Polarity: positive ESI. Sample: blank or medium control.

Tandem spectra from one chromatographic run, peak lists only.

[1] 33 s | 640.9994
Product m/z: 229.920,246.917,266.095,349.001,372.968,373.963,396.976,405.943,436.903,495.999,499.702,517.986,518.958,531.942,540.006,542.022,550.628,550.903,557.419,602.027,602.468,620.919,622.026,634.365,637.972
INTENSITY: 3815,2895,3552,4210,2895,2367,2762,3290,3683,2367,2105,2237,2762,3552,4340,2237,2367,2762,2367,9999,2237,2630,2237,2762,2895

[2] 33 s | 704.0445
Product m/z: 177.011,228.974,248.920,250.913,286.881,287.866,312.000,331.953,351.961,353.017,391.396,412.963,421.842,448.905,477.946,499.995,503.480,504.400,507.953,515.064,537.939,597.998,601.714,602.014,622.030,634.896,644.013,645.018,666.897,685.971
INTENSITY: 365,289,274,259,304,426,472,669,289,350,456,456,426,335,244,289,350,335,548,274,244,274,259,518,335,304,9999,1842,304,289

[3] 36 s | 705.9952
Product m/z: 267.934,277.048,327.956,455.992,468.905,522.938,546.765,556.044,576.501,582.026,601.941,602.038,622.035,641.500,644.008,645.014,650.454
INTENSITY: 518,363,276,328,328,484,311,363,380,276,466,345,276,397,9999,1226,380

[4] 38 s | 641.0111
Product m/z: 129.056,206.969,248.977,250.945,309.970,328.946,357.904,364.908,397.967,408.962,409.993,412.410,414.754,418.976,455.988,477.901,492.335,494.321,508.913,518.008,527.948,539.060,552.845,558.481,567.028,582.017,597.972,602.028,613.868,622.034,623.005,623.914,636.844,637.987,641.002
INTENSITY: 1987,1324,1192,1324,1722,2053,1324,1589,1126,1457,1722,1390,1324,1788,1059,1258,1523,1324,1192,1390,1788,1390,1390,1457,1324,1258,1059,7680,1788,2715,1457,1324,1258,1589,9999

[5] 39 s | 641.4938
Product m/z: 198.956,274.929,290.931,329.124,330.936,331.021,406.031,455.984,456.972,467.823,469.917,488.102,497.987,505.828,518.079,534.490,540.008,545.791,560.965,574.040,578.971,583.025,598.984,600.953,601.213,602.016,604.036,619.976,622.049,623.027,641.502
INTENSITY: 2601,1626,1544,2195,1951,1544,2113,1382,2601,1463,3332,2277,2113,1544,1544,2521,1300,1544,1382,1463,2601,1544,2113,1788,1544,4310,2439,1707,3088,1382,9999

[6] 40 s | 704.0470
Product m/z: 84.950,248.923,256.964,267.155,269.997,359.828,378.379,454.829,510.934,525.838,542.173,553.435,556.844,602.035,603.016,622.009,628.749,642.998,644.009,645.009,677.987,698.631
INTENSITY: 381,435,381,327,381,345,526,290,363,381,309,309,345,690,309,671,309,490,9999,1797,381,345

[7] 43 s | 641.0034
Product m/z: 80.942,202.978,228.909,263.953,269.936,307.187,314.855,331.955,369.191,397.992,431.084,455.984,456.369,458.332,517.997,520.003,528.017,539.007,539.997,558.013,562.834,563.015,566.040,569.304,582.012,582.997,602.025,628.737,641.003
INTENSITY: 1266,694,857,1102,1061,898,694,898,1510,1183,816,816,1102,1142,816,898,1102,857,1183,653,816,939,776,694,1388,1020,1346,857,9999

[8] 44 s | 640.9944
Product m/z: 83.020,123.994,227.918,254.927,263.944,292.942,295.221,312.013,328.874,346.941,381.382,382.998,446.505,460.990,498.006,498.898,503.981,517.992,531.022,546.950,599.952,601.999,602.026,602.073,603.013,617.010,621.979,631.990,640.998
INTENSITY: 1174,782,1174,1000,1522,1391,1434,739,782,1305,1348,1000,782,913,956,782,739,1130,956,782,739,1348,1826,1218,1087,913,696,956,9999

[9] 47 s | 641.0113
Product m/z: 266.923,272.940,273.028,297.950,301.949,332.920,378.913,402.035,439.925,455.986,462.885,470.871,471.513,479.905,484.939,488.016,496.878,516.383,532.189,539.977,542.021,552.928,559.022,559.222,563.002,578.975,593.419,602.018,603.030,604.046,617.958,622.019,641.009
INTENSITY: 662,817,934,1323,1167,856,1012,739,1089,1323,739,1245,895,934,662,701,817,622,973,739,1401,622,973,701,1401,856,1012,2878,1206,662,1050,662,9999

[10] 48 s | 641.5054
Product m/z: 202.966,213.038,227.952,247.931,251.925,254.909,256.984,268.990,278.092,284.947,287.950,320.003,352.949,371.958,435.389,464.869,466.385,484.349,518.862,519.080,556.976,577.925,581.922,582.018,590.967,593.893,594.014,602.031,603.028,606.798,611.266,617.973,622.077,637.970,641.498
INTENSITY: 3650,2538,3014,3174,3174,3331,3014,2857,3650,3491,2857,2538,3808,3808,5075,2857,4601,4282,2857,3331,3650,4126,2538,9999,2538,2697,3331,3967,2538,3650,4441,4760,7300,4282,6347

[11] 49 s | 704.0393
Product m/z: 221.923,274.930,333.128,393.963,414.097,449.194,455.989,481.652,517.997,569.876,593.945,602.023,603.004,622.022,622.082,642.972,643.872,644.010,644.087,645.020,658.987,680.054,685.979
INTENSITY: 348,550,422,367,348,294,440,367,404,348,312,1560,348,1505,936,422,312,9999,495,1651,312,294,587

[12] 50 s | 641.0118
Product m/z: 83.020,243.937,281.990,288.931,307.957,333.924,351.965,385.453,413.974,414.946,435.982,442.489,454.012,474.842,502.422,504.108,515.041,516.930,518.903,535.094,582.014,587.037,602.023,623.107,630.780,633.030,641.014
INTENSITY: 3427,2856,1857,2071,2285,2142,1142,2071,1357,1643,1357,2644,2071,1500,1428,1142,1929,1643,2071,1357,2856,1428,7714,1500,1500,1214,9999

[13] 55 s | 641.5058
Product m/z: 165.019,194.979,232.920,246.917,329.995,334.930,356.346,388.873,397.931,401.820,415.936,478.882,497.377,497.972,500.001,517.986,521.992,534.847,537.164,542.772,544.908,546.823,559.008,560.371,562.021,582.021,601.986,602.025,622.029,641.503
INTENSITY: 1808,2234,3191,2021,3084,2341,2127,2447,2447,2447,2021,1701,1701,2234,1701,2766,1808,1701,2127,2873,2234,1808,2977,2447,2341,4895,2766,9999,5532,3935

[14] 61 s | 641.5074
Product m/z: 153.007,183.956,206.967,213.963,232.920,265.939,270.075,271.934,288.928,296.026,331.959,332.089,349.018,364.955,396.763,414.440,428.376,435.281,442.750,449.942,455.989,472.903,487.948,500.011,517.999,538.011,541.043,561.957,566.729,566.807,572.835,582.044,602.029,602.725,620.988,641.504
INTENSITY: 4284,3331,3014,3172,3172,3172,5076,6820,3014,3014,3808,3648,4442,3331,4284,4442,4442,3967,3172,3967,3808,3489,2855,3172,2855,2697,3014,3014,2855,3014,3331,3967,9999,3489,3172,7295

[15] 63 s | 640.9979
Product m/z: 169.013,204.973,281.014,291.030,306.870,351.980,391.966,403.954,436.000,469.965,476.954,480.989,488.452,490.911,500.059,517.965,520.006,521.996,534.417,538.253,539.977,545.464,548.876,550.082,559.990,582.018,597.468,601.942,602.024,603.021,603.910,617.969,622.029,637.980,641.000
INTENSITY: 913,1187,776,1233,1141,731,731,1005,731,1598,867,1278,1050,1005,776,959,1233,822,1050,731,1872,776,731,1005,822,1598,1141,1050,3608,2237,959,959,1598,1096,9999

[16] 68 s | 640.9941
Product m/z: 209.968,243.967,245.921,248.951,322.004,343.027,398.973,406.000,408.825,414.458,417.959,436.992,439.081,452.952,477.984,496.972,503.103,518.873,533.448,542.019,554.910,582.017,602.023,623.040,625.633,634.706,637.979
INTENSITY: 2162,2297,2297,2837,3647,3242,2973,2162,2162,2568,2973,3242,2297,4055,2973,4323,2433,3379,3379,3242,3108,2297,9999,2297,2837,2297,3379

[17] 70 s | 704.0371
Product m/z: 87.100,173.015,248.910,290.949,300.957,301.994,329.955,394.955,404.847,462.832,507.788,514.886,518.020,521.860,565.961,577.961,602.022,617.965,622.044,632.614,644.008,644.965,645.018,646.016,657.969,686.261,689.997
INTENSITY: 612,550,489,489,765,489,734,673,734,520,612,917,917,826,765,489,489,612,1070,642,9999,1223,2171,550,734,673,489

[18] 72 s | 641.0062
Product m/z: 186.013,202.985,219.192,228.972,254.926,269.980,305.077,344.963,370.919,379.224,403.792,414.961,416.930,459.119,460.863,465.093,517.912,579.086,602.032,603.032,622.022,631.102,639.450,641.004
INTENSITY: 1910,1083,1465,1910,1210,1465,1465,1338,1720,1656,1401,1019,1083,1146,1146,1338,1528,1083,2676,2038,1338,1274,1019,9999

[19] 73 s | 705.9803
Product m/z: 137.001,224.928,245.931,260.997,290.924,355.911,388.989,393.959,398.971,434.842,435.357,474.678,480.826,494.825,517.988,548.793,553.939,582.015,582.047,600.747,602.028,606.486,613.986,619.505,621.973,638.947,644.005,645.020,646.006,666.891,685.979,705.986
INTENSITY: 735,521,379,379,427,474,403,498,498,498,616,616,521,545,427,474,474,521,474,379,2180,427,403,758,427,735,9999,1588,427,403,474,2844

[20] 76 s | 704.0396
Product m/z: 80.949,84.955,227.959,234.948,316.877,383.923,430.931,509.752,529.925,580.848,602.024,622.025,641.008,644.011,645.015
INTENSITY: 223,241,213,223,232,213,260,213,213,315,640,1187,213,9999,1271

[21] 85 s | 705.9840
Product m/z: 115.040,159.002,185.975,214.942,228.839,243.928,270.000,281.924,320.952,370.911,414.955,429.910,482.786,484.418,501.458,548.831,580.453,582.016,601.496,602.030,612.798,617.033,622.018,622.069,644.009,645.016,646.004,647.006,654.875,705.980
INTENSITY: 323,310,374,426,297,297,323,271,297,258,297,258,348,439,206,232,387,219,297,361,245,361,710,206,9999,1457,361,297,284,1394

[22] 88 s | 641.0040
Product m/z: 131.957,210.918,221.987,233.964,274.932,290.923,298.152,316.008,324.877,337.021,371.961,374.895,436.792,454.000,456.983,472.888,488.679,499.837,517.381,518.433,542.003,563.964,567.049,582.003,583.028,597.959,602.026,603.031,617.965,622.036,640.995
INTENSITY: 5557,3149,5188,3149,5372,2963,4815,4262,3149,4262,3334,3149,3334,2963,5188,5188,3889,3149,3520,4073,5372,3520,4262,5188,3149,3334,9999,2963,3704,9449,9073

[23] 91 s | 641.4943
Product m/z: 270.912,270.975,300.931,313.184,351.957,356.988,358.990,388.247,393.966,405.082,414.954,415.969,435.910,435.983,460.987,469.785,476.966,514.516,515.861,530.060,564.983,582.030,594.821,601.964,602.018,617.941,637.237,637.976,638.981
INTENSITY: 2039,3495,1844,1942,1747,1844,1844,2621,1554,2331,2719,1747,1942,2428,1651,3010,2233,2428,1844,2233,1942,1942,2039,1942,9999,1651,2136,2524,1942

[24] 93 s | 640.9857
Product m/z: 184.002,219.019,235.013,267.993,309.948,311.951,342.894,421.954,433.983,435.966,440.520,456.028,459.144,478.002,479.995,491.858,505.945,515.973,517.972,519.984,539.996,562.017,573.479,602.027,602.076,619.966
INTENSITY: 2301,1594,1594,2035,1681,2212,1681,2035,2124,1858,2301,1681,2833,1417,1947,2035,1417,1770,1594,2833,1681,3187,2035,9999,2035,1417

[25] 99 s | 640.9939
Product m/z: 171.957,180.968,229.940,256.031,270.987,292.921,296.910,331.943,335.000,396.801,396.881,406.244,446.846,454.538,457.857,488.860,508.891,549.962,552.812,562.035,576.019,582.020,601.304,602.022,603.004,603.035,605.411,617.970,623.039,640.997
INTENSITY: 2253,1760,1620,2113,2746,1338,1902,1127,1409,1338,1478,1478,1197,2324,2464,1127,1409,2113,1549,1549,1620,1338,1691,4858,1409,1620,1409,3449,1127,9999

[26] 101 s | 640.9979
Product m/z: 135.081,226.960,245.936,249.057,257.013,287.935,301.076,310.862,320.388,335.884,341.203,355.972,393.990,406.857,412.939,428.886,431.369,435.971,437.974,446.814,458.933,459.861,524.809,542.015,550.813,552.913,561.999,582.004,582.919,582.995,584.910,589.898,597.971,602.030,613.700,641.003
INTENSITY: 1509,1551,948,948,1723,948,690,776,991,1034,1250,1509,776,1034,948,1034,1379,991,776,948,690,948,862,819,948,1207,1164,862,733,862,733,991,1120,4438,776,9999

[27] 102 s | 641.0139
Product m/z: 205.956,246.912,254.932,269.949,290.006,291.948,298.102,307.709,328.086,341.922,365.023,380.946,400.917,433.988,444.018,451.760,454.862,455.984,465.898,472.805,487.018,515.924,516.879,518.001,520.002,540.807,553.370,570.397,579.389,602.024,603.039,617.977,622.014,637.974,638.976,641.006
INTENSITY: 1999,1878,1212,2849,1758,2121,1576,1515,1030,1817,1212,1212,1515,1333,1515,1697,1817,1212,1273,1333,1394,1152,1091,1999,1515,1091,1333,1152,1212,7817,1212,2121,1333,1637,2181,9999

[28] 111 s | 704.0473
Product m/z: 185.947,228.833,246.906,289.937,300.997,336.035,400.874,410.000,420.835,455.979,460.787,509.951,534.437,550.806,559.214,562.012,581.987,582.989,595.415,602.013,605.810,631.852,641.006,644.013,645.025,646.013,664.347,677.980,697.985
INTENSITY: 554,416,739,554,416,693,485,531,416,370,693,554,1039,554,370,416,485,393,439,924,416,554,439,9999,1525,416,508,601,462

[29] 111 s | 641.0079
Product m/z: 227.927,279.003,285.952,304.865,309.013,345.906,385.000,413.971,431.190,442.906,513.040,519.979,521.925,540.012,544.945,559.950,561.990,568.982,579.900,582.024,602.022,604.963,622.029,637.984,641.005
INTENSITY: 1644,1578,1776,1118,1184,1184,1776,1250,1316,1776,1382,1382,2236,1184,1184,1053,1316,1908,1118,2106,6445,1514,1382,1184,9999

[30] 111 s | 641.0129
Product m/z: 239.031,254.928,267.945,271.921,276.935,308.762,341.886,356.031,362.905,395.970,404.934,415.984,425.056,434.985,439.072,452.197,466.946,486.684,503.810,517.035,517.976,518.011,536.218,539.885,540.036,550.997,582.025,602.023,603.041,617.964,622.013,623.032,637.967,641.008
INTENSITY: 2500,2500,2314,2221,1666,1852,1944,2685,3056,1944,1852,2037,1759,2037,1666,1482,1573,2778,1573,1666,1852,2778,1573,2500,2964,1759,1666,9999,2130,1573,4353,1482,1759,9535

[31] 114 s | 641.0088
Product m/z: 123.998,131.959,159.958,205.917,216.094,226.004,247.935,263.996,331.959,347.123,352.945,363.995,391.979,437.000,440.110,459.983,464.933,472.848,475.995,487.890,488.327,516.920,521.979,540.008,547.121,572.193,579.121,582.034,588.938,602.026,619.939,621.033,622.006,631.506,637.945,641.003
INTENSITY: 1409,1318,818,1545,1091,1000,1273,1590,818,1182,1091,773,1637,1136,773,864,773,864,1817,909,1318,864,1772,773,773,1500,1363,1136,954,3591,1772,1091,1136,1182,1091,9999

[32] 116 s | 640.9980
Product m/z: 185.951,210.918,222.918,227.928,246.912,269.960,270.940,289.937,290.006,316.939,331.956,356.991,366.352,396.297,402.951,410.960,456.012,463.497,478.409,490.913,498.001,515.772,518.020,525.537,540.040,541.484,542.644,555.869,562.007,582.030,592.782,598.883,602.015,623.621,624.603,637.964
INTENSITY: 4212,2983,4036,2808,3508,6316,3508,2983,5791,3158,3333,2808,3858,3158,3508,3683,3158,4036,3858,3683,3858,3158,8423,3333,5262,3158,3858,3333,8073,5966,3858,2983,9999,4912,4912,3683

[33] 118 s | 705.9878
Product m/z: 84.914,215.918,304.903,319.980,326.984,329.029,398.895,423.927,441.854,502.917,561.986,595.968,602.034,613.358,617.930,622.015,622.072,623.048,627.498,639.964,643.940,644.009,645.022,645.147,645.728,646.210,698.000
INTENSITY: 305,448,376,358,358,376,341,358,358,502,341,287,681,430,341,591,484,323,538,358,520,9999,1183,555,430,609,538

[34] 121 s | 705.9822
Product m/z: 273.031,289.070,352.914,354.860,400.887,407.974,413.978,431.763,456.885,477.131,496.913,519.014,524.998,527.908,546.856,572.540,594.141,602.014,602.374,619.962,622.025,629.454,634.502,635.564,640.972,641.485,644.009,645.006,646.018,665.137,705.985
INTENSITY: 352,646,392,352,509,470,431,352,411,489,352,352,372,352,431,509,646,743,313,392,333,352,313,470,411,392,9999,1252,333,509,1155

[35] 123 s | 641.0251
Product m/z: 244.919,245.009,251.921,265.909,268.990,293.010,316.939,318.991,351.990,361.247,382.716,390.231,427.194,428.210,452.934,457.990,459.105,478.987,518.000,518.959,535.951,550.761,562.008,582.016,587.502,597.977,599.936,602.019,603.020,617.968,620.745,622.015,628.397,633.928,636.320
INTENSITY: 1783,2403,2015,1938,1628,2015,1473,2325,1550,1628,1550,1550,1860,1240,1395,1395,1860,1318,1628,1395,1860,1550,1395,5502,2015,1318,1628,9999,1705,1705,1240,1318,1318,1318,1395

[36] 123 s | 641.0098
Product m/z: 168.001,220.997,225.964,229.075,309.948,311.952,324.823,350.952,362.960,385.005,393.961,396.970,398.955,400.937,407.169,424.804,440.944,449.916,455.997,504.753,508.372,517.983,518.015,521.959,525.146,543.006,545.034,545.354,562.014,572.326,578.909,602.023,615.883,622.003,635.286,641.001
INTENSITY: 1122,1020,1224,1632,969,1020,1632,1020,1020,1531,969,1276,1377,1276,1479,969,1174,1632,1479,1531,1786,1224,1276,1276,1531,1174,1020,1428,2142,1531,1327,2754,1122,1224,1479,9999

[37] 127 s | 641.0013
Product m/z: 194.925,205.075,212.916,218.943,224.892,227.957,229.921,232.933,266.001,303.038,305.028,312.964,328.993,329.967,333.934,336.996,337.096,370.897,380.896,391.949,394.401,413.993,417.872,455.992,459.787,500.001,513.850,522.003,530.912,542.085,544.870,551.092,594.100,602.017,619.995,640.993
INTENSITY: 1980,3069,2573,2475,2376,3960,2178,2376,2475,2178,2475,2673,3266,1683,2475,2773,2178,1980,1980,2673,3366,1881,2773,2773,1782,1782,2278,2971,2673,2673,1980,2376,2376,8119,1782,9999

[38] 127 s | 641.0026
Product m/z: 211.903,212.915,213.027,249.957,274.946,288.931,351.962,359.139,365.084,368.976,394.944,413.957,444.863,459.184,473.827,495.054,497.984,501.002,542.028,564.980,572.065,582.009,583.041,592.896,597.215,597.983,598.990,602.019,603.021,612.853,617.995,624.106,628.554,637.971,641.000
INTENSITY: 1132,755,1179,896,1321,1085,2217,1273,2029,1037,896,755,944,944,991,755,896,1415,991,1037,1792,1933,849,1510,944,1839,991,4716,849,1037,991,1604,1510,2123,9999

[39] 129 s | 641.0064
Product m/z: 144.042,203.961,247.930,248.980,250.969,292.930,309.018,313.860,353.956,361.887,373.982,387.233,397.951,406.884,436.884,437.977,448.871,455.999,465.315,475.987,478.970,497.165,500.017,509.586,518.009,519.014,539.407,540.829,554.553,562.016,572.783,583.594,599.321,602.025,622.022,641.002
INTENSITY: 871,475,633,475,633,765,686,580,686,844,501,501,580,475,528,765,580,580,528,633,660,554,580,765,660,607,554,633,2798,844,607,607,686,4143,686,9999

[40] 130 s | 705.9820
Product m/z: 186.990,240.166,248.862,265.903,335.014,371.969,396.946,429.870,445.878,481.953,482.572,517.994,552.804,579.017,602.028,622.031,624.022,639.770,644.009,644.085,644.972,645.025,650.014,657.982,665.829,677.997,691.733,705.984
INTENSITY: 604,403,554,806,453,554,478,604,554,630,504,1033,504,932,1561,881,554,554,9999,983,403,1411,453,781,504,705,504,1511
